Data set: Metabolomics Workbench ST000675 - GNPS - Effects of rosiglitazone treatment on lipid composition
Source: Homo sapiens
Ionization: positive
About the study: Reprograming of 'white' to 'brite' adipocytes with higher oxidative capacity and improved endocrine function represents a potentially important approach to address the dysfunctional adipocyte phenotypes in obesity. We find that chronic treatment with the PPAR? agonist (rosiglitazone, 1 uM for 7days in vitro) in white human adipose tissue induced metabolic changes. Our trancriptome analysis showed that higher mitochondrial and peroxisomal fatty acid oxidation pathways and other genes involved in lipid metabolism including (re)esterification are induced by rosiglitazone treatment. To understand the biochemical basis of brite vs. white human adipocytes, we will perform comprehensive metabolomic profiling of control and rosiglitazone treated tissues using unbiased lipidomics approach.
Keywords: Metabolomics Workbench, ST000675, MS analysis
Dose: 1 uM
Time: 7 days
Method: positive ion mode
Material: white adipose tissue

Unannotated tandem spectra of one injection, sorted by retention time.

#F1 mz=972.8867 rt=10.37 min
88.1137;7, 116.1440;79, 625.5247;3, 651.5299;2, 972.8806;100

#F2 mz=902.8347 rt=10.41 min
600.5070;3, 601.5168;28, 602.5216;83, 603.5263;100, 604.5375;43, 605.5400;47, 629.5405;2, 867.7689;3, 885.7797;25

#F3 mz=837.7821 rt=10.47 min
537.4871;14, 538.4912;25, 549.4865;3, 550.4895;5, 552.5083;2, 563.5007;14, 564.5068;31, 565.5175;1, 566.5214;3, 577.5189;8
578.5218;20, 591.5334;2, 592.5380;4, 837.7708;100

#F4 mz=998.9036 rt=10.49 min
116.1439;100, 549.4916;12, 551.4954;2, 575.5009;12, 577.5197;6, 603.5474;2, 848.7549;4, 998.9021;87

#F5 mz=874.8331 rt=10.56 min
239.2372;2, 245.2267;2, 263.2372;7, 265.2529;4, 313.2739;4, 339.2898;3, 573.4872;2, 575.5001;95, 577.5155;87, 601.5155;100
603.5309;21, 839.7449;5, 857.7567;30, 871.9785;3

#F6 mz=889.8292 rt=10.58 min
575.5018;8, 576.5068;8, 589.5187;46, 590.5179;100, 591.5319;23, 592.5377;49, 601.5166;22, 602.5219;48, 603.5339;14, 604.5359;28
615.5377;5, 616.5370;10, 618.5513;3, 872.7800;15

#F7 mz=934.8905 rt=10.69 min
60.0819;2, 74.0983;8, 75.1021;3, 88.1128;4, 102.1294;100, 577.5317;3, 605.5698;6, 617.5127;8, 627.5217;3, 627.5483;3
649.5134;3, 650.5336;4, 931.9213;5

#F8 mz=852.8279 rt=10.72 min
550.4872;5, 551.4997;18, 552.5051;46, 553.5088;44, 577.5161;23, 578.5214;85, 579.5246;100, 606.5545;3, 607.5568;3

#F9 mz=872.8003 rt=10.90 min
263.2365;3, 573.4859;32, 575.5003;100, 577.5178;11, 587.5078;2, 589.5065;4, 599.5029;54, 601.5183;52, 615.5311;8, 616.5019;2
837.7279;2, 854.7133;5, 855.7395;28

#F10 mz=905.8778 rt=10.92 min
265.2536;3, 575.5034;4, 576.5071;7, 577.5196;15, 578.5225;25, 603.5339;57, 604.5370;79, 605.5485;73, 606.5516;100, 607.5684;8
608.5682;16, 631.5659;16, 632.5695;33, 888.8097;11

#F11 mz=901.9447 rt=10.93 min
599.5023;2, 600.5051;4, 601.5197;50, 602.5224;100, 603.5339;28, 604.5374;52, 628.5370;3, 884.7756;21

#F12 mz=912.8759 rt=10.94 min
563.5381;35, 565.5544;62, 575.5032;20, 591.5693;22, 599.5021;22, 601.5189;61, 603.5324;14, 613.5560;22, 625.5183;14, 627.5327;100
629.5493;67, 639.5682;22, 655.5618;43, 895.8073;64

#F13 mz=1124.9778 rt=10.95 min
231.1779;2, 549.4855;3, 571.4672;2, 573.4837;2, 575.5006;12, 577.5219;11, 601.5174;4, 603.5374;11, 825.6946;14, 827.7248;3
851.7101;14, 853.7428;4, 1107.9978;3, 1124.9727;100

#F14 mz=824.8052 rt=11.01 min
523.4577;6, 523.4791;10, 524.4779;8, 525.4679;4, 525.4871;7, 537.5068;13, 550.4858;19, 551.5011;100, 551.5402;36, 565.5541;18
577.5103;5, 578.5235;11, 579.5211;14, 579.5666;11

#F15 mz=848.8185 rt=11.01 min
547.4720;2, 549.4869;76, 551.5018;27, 575.5032;100, 577.5169;41, 591.5326;5, 603.5333;17, 831.7313;5

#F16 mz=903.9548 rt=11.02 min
576.5087;2, 601.5175;7, 602.5226;14, 603.5342;55, 604.5376;100, 605.5505;7, 606.5529;14, 630.5563;5, 886.7900;9

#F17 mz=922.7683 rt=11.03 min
577.5184;63, 592.5381;50, 593.5458;48, 594.5530;30, 606.5513;43, 607.5559;53, 620.5672;72, 621.5742;100, 622.5870;77, 623.5861;94
634.5851;55, 635.5867;63, 649.6012;35, 922.7553;92

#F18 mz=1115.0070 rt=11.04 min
537.4785;20, 549.4837;19, 559.4733;16, 561.4850;33, 563.4983;18, 575.4919;18, 577.5245;34, 587.5067;20, 599.5021;17, 603.5242;23
815.6970;18, 815.7188;19, 841.7363;100, 855.7411;61

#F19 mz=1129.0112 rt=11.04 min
549.4876;15, 551.5032;8, 573.4875;28, 575.5032;47, 577.5192;28, 599.5038;24, 601.5189;43, 603.5341;10, 829.7275;24, 855.7420;97
857.7590;21, 883.7746;9, 1111.9835;7, 1129.0060;100

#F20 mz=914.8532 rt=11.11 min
547.4732;6, 549.4867;4, 573.4883;11, 575.5027;33, 577.5174;9, 601.5182;86, 603.5328;20, 615.5076;10, 629.5499;53, 631.5666;24
657.5806;17, 897.7487;12, 897.8165;6, 914.8454;100

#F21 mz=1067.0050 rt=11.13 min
504.5229;2, 522.5272;2, 528.5001;2, 605.5483;2, 782.7310;6, 782.7576;2, 784.7460;24, 784.7766;7, 786.7577;26, 810.7697;15
812.7808;9, 908.8670;3, 1049.9070;4, 1066.9962;100

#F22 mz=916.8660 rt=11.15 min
575.5012;6, 589.5526;11, 591.5684;9, 601.5176;14, 603.5297;11, 617.5837;87, 619.6008;86, 629.5469;6, 631.5629;4, 643.6002;25
645.6152;32, 671.6332;14, 899.8377;30, 916.8589;100

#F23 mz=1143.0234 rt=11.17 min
573.4885;4, 575.5034;7, 577.5154;8, 587.5012;10, 589.5184;10, 591.5298;4, 599.5025;5, 601.5132;10, 613.5174;4, 843.7451;10
855.7479;7, 869.7576;36, 883.7674;4, 1143.0232;100

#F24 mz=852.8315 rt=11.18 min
550.4924;3, 551.5007;25, 552.5065;23, 553.5084;25, 565.5524;12, 577.5173;12, 578.5214;47, 579.5292;100, 593.5827;6, 607.5566;3
607.6046;2, 835.8010;6

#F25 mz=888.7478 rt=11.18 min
277.2155;7, 575.5071;15, 577.5182;28, 587.5009;3, 589.5168;100, 591.5299;57, 601.5182;40, 603.5316;50, 605.5559;6, 615.4976;44
617.5418;3, 631.5652;11, 853.7261;13, 871.7330;78

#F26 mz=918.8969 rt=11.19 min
88.1142;13, 591.5357;11, 603.5283;24, 605.5388;17, 617.5486;21, 618.5818;29, 619.5666;100, 620.6054;31, 621.6093;44, 631.5620;14
645.6001;13, 647.6236;14, 883.7596;10, 901.8436;23

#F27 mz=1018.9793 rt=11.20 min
74.0987;8, 102.1296;100, 505.5177;10, 651.5320;37, 653.5519;39, 673.6541;19, 719.6228;8, 721.6566;21, 760.7565;13, 761.7669;20
762.7657;26, 780.7714;8, 1001.8764;10, 1001.9085;14

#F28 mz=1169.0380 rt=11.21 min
577.5163;5, 587.4999;4, 589.5169;5, 591.5337;4, 599.5020;5, 601.5159;10, 603.5291;5, 613.5176;6, 615.5299;6, 869.7576;26
871.7713;6, 881.7503;6, 895.7660;21, 1169.0338;100

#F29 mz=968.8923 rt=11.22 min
575.5014;3, 599.4990;7, 601.5162;6, 603.5292;8, 619.5917;4, 661.6116;4, 669.6170;19, 671.6323;51, 673.6472;6, 687.6342;3
695.6329;4, 697.6434;3, 951.8688;31, 968.8853;100

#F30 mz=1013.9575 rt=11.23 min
601.5157;30, 602.5203;43, 603.5338;17, 604.5350;22, 629.5479;8, 630.5504;11, 686.6132;10, 688.6277;9, 712.6295;6, 713.6418;44
714.6454;100, 715.6583;23, 716.6611;56, 996.8979;36

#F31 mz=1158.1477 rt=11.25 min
575.5020;23, 576.5056;23, 577.5170;40, 578.5203;39, 601.5163;74, 602.5201;79, 603.5327;35, 604.5357;39, 856.7439;9, 857.7555;27
858.7589;72, 883.7717;34, 884.7738;100, 1141.0156;11

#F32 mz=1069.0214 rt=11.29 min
264.2668;1, 504.5093;2, 522.5252;2, 540.5322;2, 728.6899;2, 756.7316;2, 784.7520;11, 786.7655;35, 788.7794;6, 804.7756;4
812.7808;14, 814.7977;6, 840.8020;4, 1069.0154;100

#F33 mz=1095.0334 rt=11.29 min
262.2556;3, 264.2653;2, 558.5618;3, 754.6962;5, 782.7299;10, 784.7546;2, 810.7675;13, 812.7786;53, 814.7980;28, 838.7999;17
840.8154;22, 866.8296;10, 868.8463;3, 1095.0354;100

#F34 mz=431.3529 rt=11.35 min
149.0963;13, 163.1102;20, 164.1147;23, 165.0905;92, 166.0944;100, 167.0960;43, 177.0892;12, 178.0948;14, 191.1043;12, 192.1100;15
205.1203;16, 206.1263;17, 403.3499;23, 413.3659;20

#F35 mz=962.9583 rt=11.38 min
265.2522;2, 549.4875;2, 577.5158;89, 579.5319;5, 605.5480;47, 607.5626;4, 633.5790;36, 635.5953;12, 661.6096;57, 663.6245;100
689.6399;100, 691.6568;2, 717.6731;2, 945.8823;4

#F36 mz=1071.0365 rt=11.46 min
504.5121;1, 522.5207;2, 558.5578;1, 758.7313;1, 786.7715;10, 788.7781;15, 804.7774;1, 806.7847;2, 814.7994;17, 816.8118;2
832.8031;1, 842.8339;3, 870.8671;1, 1071.0258;100

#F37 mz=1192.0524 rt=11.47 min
625.5154;8, 626.5197;8, 627.5369;2, 628.5348;1, 651.5326;1, 652.5328;2, 892.7680;1, 892.8450;17, 894.7852;1, 894.8549;8
907.7640;1, 934.8035;1, 1175.0991;14, 1192.0394;100

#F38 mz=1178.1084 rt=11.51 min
262.2516;4, 264.2697;3, 598.5861;7, 806.7333;14, 878.8296;49, 880.8442;100, 882.8621;6, 893.8469;6, 894.8563;9, 895.8571;7
896.8692;3, 906.8615;3, 1161.0004;3, 1161.0830;47

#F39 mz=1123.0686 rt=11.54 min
262.2516;5, 264.2692;5, 586.5851;6, 612.6071;7, 754.7003;4, 782.7346;14, 810.7640;6, 838.8063;10, 840.8132;66, 842.8289;39
866.8269;41, 868.8450;36, 894.8662;12, 1123.0685;100

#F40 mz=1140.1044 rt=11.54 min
262.2545;5, 264.2693;6, 584.5779;3, 586.5927;6, 754.7072;5, 782.7336;16, 810.7735;4, 838.8055;11, 840.8122;67, 842.8298;53
866.8295;44, 868.8430;40, 894.8602;15, 1123.0708;100

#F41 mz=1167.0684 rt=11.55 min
599.5024;10, 601.5172;97, 603.5342;69, 627.5315;18, 865.8112;9, 866.8295;23, 867.7698;11, 867.8312;76, 868.8459;27, 869.8503;87
892.8483;8, 893.8441;38, 895.8616;34, 1150.0897;100

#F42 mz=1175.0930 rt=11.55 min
262.2523;4, 604.5400;2, 605.5482;2, 606.5591;2, 610.5878;2, 612.6060;8, 617.5468;2, 808.7521;4, 890.8258;6, 892.8442;54
894.8592;51, 900.8102;3, 901.8088;5, 1175.0869;100

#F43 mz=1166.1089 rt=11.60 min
262.2534;5, 264.2686;5, 586.5926;5, 612.6061;9, 780.7242;10, 782.7357;4, 808.7462;13, 864.8128;9, 866.8302;69, 868.8459;100
870.8602;5, 892.8438;34, 894.8547;35, 1149.0823;82

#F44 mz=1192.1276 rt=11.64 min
262.2534;5, 264.2701;2, 612.6048;8, 614.6228;3, 806.7344;12, 808.7485;4, 890.8254;5, 892.8423;66, 894.8638;100, 896.8758;5
909.7938;3, 1175.1001;51

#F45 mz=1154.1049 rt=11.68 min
264.2673;7, 598.5908;8, 600.6079;14, 782.7371;22, 852.8138;16, 854.8284;92, 856.8468;79, 870.8542;10, 871.8586;12, 880.8454;73
882.8624;32, 897.8679;7, 1137.0820;100, 1154.1011;72

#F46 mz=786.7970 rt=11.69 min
57.0803;2, 97.1024;3, 264.2692;6, 279.2234;6, 435.4191;3, 489.5408;21, 506.5695;6, 531.5173;3, 559.5311;3, 585.6409;2
657.6530;7, 751.7928;3, 769.7836;70, 786.8003;100

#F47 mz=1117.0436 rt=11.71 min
551.5013;16, 561.5255;3, 577.5182;88, 579.5350;4, 591.5708;3, 605.5469;6, 815.8074;2, 817.8215;5, 842.8260;3, 843.8273;14
859.7690;9, 871.8658;3, 1100.0690;59, 1117.0369;100

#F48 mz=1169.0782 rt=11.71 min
577.5153;5, 601.5175;11, 603.5332;90, 605.5471;10, 629.5479;6, 867.8324;8, 868.8451;12, 869.8449;43, 871.8640;9, 894.8627;4
895.8656;15, 897.8809;4, 1152.1047;67, 1169.0724;100

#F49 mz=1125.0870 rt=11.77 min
264.2686;4, 586.5855;5, 588.6123;3, 612.6042;4, 614.6217;3, 756.7338;3, 784.7490;9, 840.8179;16, 842.8319;52, 844.8442;11
868.8442;61, 870.8612;17, 896.8708;6, 1125.0850;100

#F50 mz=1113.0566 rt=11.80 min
88.1127;3, 264.2703;1, 599.5012;2, 620.6265;2, 828.8137;2, 830.8325;11, 848.8471;2, 855.7509;2, 856.8090;2, 856.8532;18
858.8599;3, 884.8632;2, 884.9056;2, 1113.0551;100

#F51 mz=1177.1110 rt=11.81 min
262.2533;4, 264.2681;3, 612.6055;8, 614.6183;4, 808.7546;5, 810.7676;4, 892.8425;20, 894.8609;100, 896.8754;40, 1177.1147;73

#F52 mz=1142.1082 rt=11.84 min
264.2666;5, 586.5964;4, 602.5287;4, 756.7177;15, 784.7476;14, 840.8105;19, 842.8286;46, 844.8433;8, 858.8495;4, 868.8438;60
870.8633;21, 896.8669;8, 1125.0811;100, 1142.0995;37

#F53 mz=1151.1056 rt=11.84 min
262.2528;4, 264.2686;6, 586.5874;3, 612.6074;8, 614.6207;6, 782.7361;16, 784.7545;2, 810.7616;9, 866.8301;19, 868.8434;89
870.8602;44, 894.8575;44, 896.8770;14, 1151.0951;100

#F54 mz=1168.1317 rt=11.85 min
262.2543;3, 264.2687;6, 586.5889;3, 612.6041;6, 614.6206;8, 782.7334;19, 810.7664;9, 866.8295;23, 868.8464;98, 870.8578;52
894.8571;50, 896.8751;18, 1151.0953;100, 1168.1207;22

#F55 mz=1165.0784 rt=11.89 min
262.2557;1, 600.6094;3, 623.4965;3, 625.5067;2, 625.5323;1, 731.6824;1, 880.8417;8, 882.7079;1, 882.8605;31, 884.8739;11
900.8680;2, 908.9029;2, 1148.0470;2, 1165.0900;100

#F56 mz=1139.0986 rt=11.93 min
262.2492;2, 264.2659;4, 600.6103;7, 620.6323;4, 784.7545;10, 802.7457;3, 854.8285;19, 856.8447;46, 858.8524;11, 882.8601;41
884.8800;7, 896.8695;2, 900.8773;2, 1139.0962;100

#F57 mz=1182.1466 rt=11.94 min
264.2678;2, 600.6100;4, 796.7440;2, 810.7642;5, 880.8459;26, 882.7562;2, 882.8610;75, 884.8813;20, 898.8868;3, 900.8552;2
908.8779;6, 910.8898;3, 1165.1171;100, 1182.1385;17

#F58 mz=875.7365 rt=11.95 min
263.2361;3, 575.5019;59, 576.5051;100, 577.5167;45, 578.5201;77, 601.5175;49, 602.5206;96, 603.5330;8, 604.5359;16, 840.7469;3
858.7584;21

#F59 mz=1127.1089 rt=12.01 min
588.6064;2, 606.6171;3, 614.6240;1, 624.6246;1, 758.7421;1, 786.7675;3, 842.8309;8, 844.8456;24, 862.8569;3, 870.8618;40
872.8776;3, 888.8707;3, 898.8893;3, 1127.0989;100

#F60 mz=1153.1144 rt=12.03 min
264.2678;2, 606.6168;2, 614.6235;3, 784.7513;3, 786.7720;1, 812.7790;2, 868.8464;20, 870.8612;52, 872.8760;5, 888.8712;5
896.8764;24, 898.8936;5, 914.8858;2, 1153.1172;100

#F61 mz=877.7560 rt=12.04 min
575.5035;3, 576.5051;7, 577.5165;62, 578.5203;100, 579.5267;5, 580.5322;5, 603.5334;37, 604.5362;70, 860.7724;6

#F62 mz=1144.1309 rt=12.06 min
758.7335;4, 842.8359;11, 844.8403;9, 860.8770;2, 870.8622;35, 872.8764;2, 887.8732;2, 1127.0963;100

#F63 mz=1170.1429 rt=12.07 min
264.2682;3, 614.6226;5, 784.7551;6, 812.7794;2, 868.8417;28, 870.8619;51, 872.8751;5, 896.8763;31, 898.8945;2, 1153.1152;100
1170.1370;12

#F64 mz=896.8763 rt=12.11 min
261.2213;2, 263.2372;3, 264.2685;8, 337.2738;3, 575.5020;18, 597.4864;32, 599.5021;100, 601.5174;33, 614.6216;9, 623.5026;6
625.5176;3, 861.7314;4, 879.7416;48, 896.8724;36

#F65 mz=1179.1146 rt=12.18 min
262.2505;1, 264.2702;2, 528.5089;1, 612.6045;2, 614.6232;5, 616.6338;1, 634.6457;1, 810.7694;9, 881.7647;2, 894.8613;27
896.8779;44, 898.8945;12, 914.8899;1, 1179.1158;100

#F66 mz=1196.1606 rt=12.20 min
264.2703;3, 614.6222;5, 810.7684;18, 894.8625;40, 896.8798;72, 898.8953;14, 1179.1344;100, 1196.1475;27

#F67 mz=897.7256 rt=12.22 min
263.2363;3, 337.2731;3, 575.5030;9, 576.5032;14, 597.4872;14, 598.4899;28, 599.5010;44, 600.5050;100, 601.5177;14, 602.5195;23
624.5070;7, 626.5230;4, 862.7352;4, 880.7424;66

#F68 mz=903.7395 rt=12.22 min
576.5025;2, 601.5154;7, 602.5194;14, 603.5327;60, 604.5364;100, 605.5468;8, 606.5504;12, 630.5516;4, 886.7911;8

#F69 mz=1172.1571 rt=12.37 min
786.7659;3, 870.8614;14, 872.8759;16, 890.8914;2, 898.8920;18, 1155.1294;100, 1172.1503;8

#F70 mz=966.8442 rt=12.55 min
59.0677;1, 88.1135;9, 599.4922;1, 881.7488;37, 884.7736;8, 906.7195;1, 906.7588;2, 908.7688;6, 908.8062;3, 922.7384;3
949.7183;1, 949.8323;2, 966.8431;100

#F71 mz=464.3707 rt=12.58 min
74.0988;86, 88.1117;8, 207.0321;16, 223.0584;5, 341.0126;17, 342.0226;8, 343.0143;18, 405.3735;5, 429.0785;8, 431.0919;4
447.0881;6, 447.1161;19, 447.3802;10, 464.3730;100

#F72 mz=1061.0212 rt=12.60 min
549.4860;1, 577.5176;15, 591.5367;2, 605.5480;4, 661.6110;1, 675.6267;1, 689.6466;1, 731.6909;1, 759.7202;4, 761.7360;21
773.7312;1, 787.7504;20, 902.8162;1, 1061.0167;100

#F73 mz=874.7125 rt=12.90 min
263.2371;3, 265.2526;2, 575.5018;100, 576.5073;5, 577.5175;81, 600.5063;3, 601.5178;95, 603.5327;17, 839.7475;2, 857.7563;17

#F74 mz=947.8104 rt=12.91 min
88.1132;100, 89.1167;12, 575.5096;4, 577.5173;5, 600.5078;4, 601.5153;7, 602.5179;7, 648.6044;4, 650.5212;4, 665.4490;4
879.7437;10, 881.7582;4

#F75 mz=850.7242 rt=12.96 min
549.4869;7, 550.4902;8, 551.5015;51, 552.5062;2, 553.5078;2, 575.5013;3, 576.5037;10, 577.5173;100, 578.5212;4, 579.5259;6
605.5450;4

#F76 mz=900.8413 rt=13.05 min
263.2368;2, 265.2527;2, 339.2894;2, 575.4995;2, 577.5148;2, 599.5025;6, 600.5052;3, 601.5168;100, 602.5228;5, 603.5322;64
627.5330;4, 865.7580;3, 883.7717;22

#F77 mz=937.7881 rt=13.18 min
59.0660;7, 599.4971;6, 652.5402;5, 654.5471;6, 849.6566;6, 852.7115;25, 855.7398;85, 877.7089;8, 877.7438;13, 879.7422;100
893.7211;14, 919.7249;4, 919.7529;5, 920.7738;5

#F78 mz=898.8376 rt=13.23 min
263.2371;2, 339.2890;2, 575.5028;3, 577.5150;7, 599.5019;75, 600.5059;2, 601.5174;100, 603.5322;12, 625.5175;5, 863.7469;4
881.7560;39

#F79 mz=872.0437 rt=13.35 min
261.2215;4, 550.4916;6, 571.4728;8, 572.4745;16, 573.4864;51, 574.4899;100, 575.5024;26, 576.5052;47, 597.4859;18, 598.4897;43
599.5013;25, 600.5047;62, 836.7206;10, 854.7265;81

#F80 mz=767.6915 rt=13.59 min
467.3726;3, 467.4056;6, 468.4081;11, 493.3900;4, 493.4267;5, 494.3893;5, 494.4237;13, 496.4467;5, 521.4564;7, 522.4603;12
549.4824;5, 550.4931;12, 578.5180;12, 767.6865;100

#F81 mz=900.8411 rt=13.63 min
339.2896;2, 599.5023;5, 600.5054;3, 601.5171;100, 602.5229;4, 603.5323;62, 627.5331;4, 865.7620;3, 883.7725;20

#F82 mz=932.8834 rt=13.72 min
74.0988;6, 102.1286;7, 577.5179;6, 603.5336;35, 604.5360;18, 605.5463;39, 630.5527;3, 631.5636;35, 632.5684;28, 633.5762;100
634.5836;3, 635.5912;7, 659.5944;10, 915.8304;8

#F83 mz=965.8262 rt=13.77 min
327.2142;3, 601.5095;4, 617.4905;4, 625.5048;4, 643.5170;6, 643.5391;4, 879.7380;3, 880.7433;89, 883.7643;54, 905.6968;4
905.7570;19, 907.7705;39, 921.7436;17, 965.8300;100

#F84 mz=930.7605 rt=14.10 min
74.0983;2, 601.5200;9, 602.5237;4, 603.5328;58, 604.5365;3, 605.5464;6, 629.5513;12, 630.5521;7, 631.5648;100, 632.5684;4
633.5789;14, 657.5784;3, 913.8199;10, 930.7499;37

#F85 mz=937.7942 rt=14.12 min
59.0635;1, 602.5123;1, 615.4955;1, 637.5964;1, 655.5510;1, 849.6494;1, 852.7128;3, 855.7418;15, 877.7162;3, 879.7408;18
893.7228;2, 919.7304;1, 934.7853;1, 937.8080;100

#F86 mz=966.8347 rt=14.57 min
88.1141;4, 881.7537;100, 884.7728;9, 906.7590;5, 908.7721;14, 922.7491;7, 966.8400;65

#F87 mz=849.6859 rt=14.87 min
548.4767;2, 549.4869;47, 550.4904;78, 551.5030;14, 552.5068;23, 575.5033;52, 576.5070;100, 577.5182;22, 578.5200;46, 603.5341;9
604.5383;19, 832.7467;6, 849.6946;21

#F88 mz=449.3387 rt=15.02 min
59.0634;86, 88.1121;7, 89.1147;7, 242.9378;8, 259.0952;6, 301.0065;7, 345.0561;7, 345.0708;10, 348.1883;20, 366.1747;10
366.2536;8, 379.9215;13, 414.9560;11, 449.3386;100

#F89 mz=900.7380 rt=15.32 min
599.5017;4, 600.5057;2, 601.5173;100, 602.5223;3, 603.5328;54, 627.5336;3, 883.7719;16

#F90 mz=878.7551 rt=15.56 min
576.5048;4, 577.5168;60, 578.5212;71, 579.5267;100, 580.5341;2, 581.5354;2, 603.5325;11, 604.5359;42, 605.5428;88, 861.7797;5

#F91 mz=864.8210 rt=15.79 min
551.5019;7, 563.4990;20, 564.5062;19, 565.5174;91, 576.5087;5, 577.5168;68, 578.5215;7, 579.5287;12, 589.5142;5, 590.5225;9
591.5331;100, 604.5321;6, 605.5449;14, 847.7697;5
